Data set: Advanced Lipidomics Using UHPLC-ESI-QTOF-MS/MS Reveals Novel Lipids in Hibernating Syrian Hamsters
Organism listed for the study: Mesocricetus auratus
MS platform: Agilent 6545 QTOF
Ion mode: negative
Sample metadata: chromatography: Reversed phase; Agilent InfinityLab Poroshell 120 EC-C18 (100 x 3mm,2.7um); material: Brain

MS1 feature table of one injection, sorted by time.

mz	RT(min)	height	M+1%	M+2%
233.118	0.99	8.3e2	-	-
215.164	0.99	8.1e2	-	-
445.280	0.99	8.1e2	-	-
373.220	0.99	8.0e2	-	-
439.270	0.99	7.9e2	-	-
325.237	0.99	7.8e2	-	-
367.247	0.99	7.7e2	-	-
343.248	0.99	7.7e2	-	-
451.268	0.99	7.5e2	-	-
426.287	0.99	7.2e2	-	-
453.285	0.99	7.0e2	-	-
483.259	0.99	7.0e2	-	-
286.210	0.99	7.0e2	-	-
391.212	0.99	6.9e2	-	-
412.271	0.99	6.9e2	-	-
469.280	0.99	6.7e2	-	-
511.287	0.99	6.7e2	-	-
524.263	0.99	6.6e2	-	-
594.304	0.99	6.5e2	-	-
363.216	0.99	6.5e2	-	-
497.310	0.99	6.4e2	-	-
477.284	0.99	6.3e2	-	-
371.202	0.99	6.3e2	-	-
463.298	0.99	6.2e2	-	-
408.276	0.99	6.2e2	-	-
481.316	0.99	6.1e2	-	-
424.267	0.99	6.0e2	-	-
592.288	0.99	6.0e2	-	-
276.161	0.99	5.9e2	-	-
539.320	0.99	5.9e2	-	-
382.295	0.99	5.8e2	-	-
339.205	1.01	1.3e3	-	-
249.149	1.01	1.1e3	-	-
461.288	1.01	7.6e2	-	-
237.185	1.01	7.6e2	-	-
417.321	1.01	7.0e2	-	-
154.062	1.03	9.4e2	-	-
409.108	1.03	9.1e2	-	-
223.028	1.04	2.6e3	22	21
239.060	1.04	2.1e3	-	-
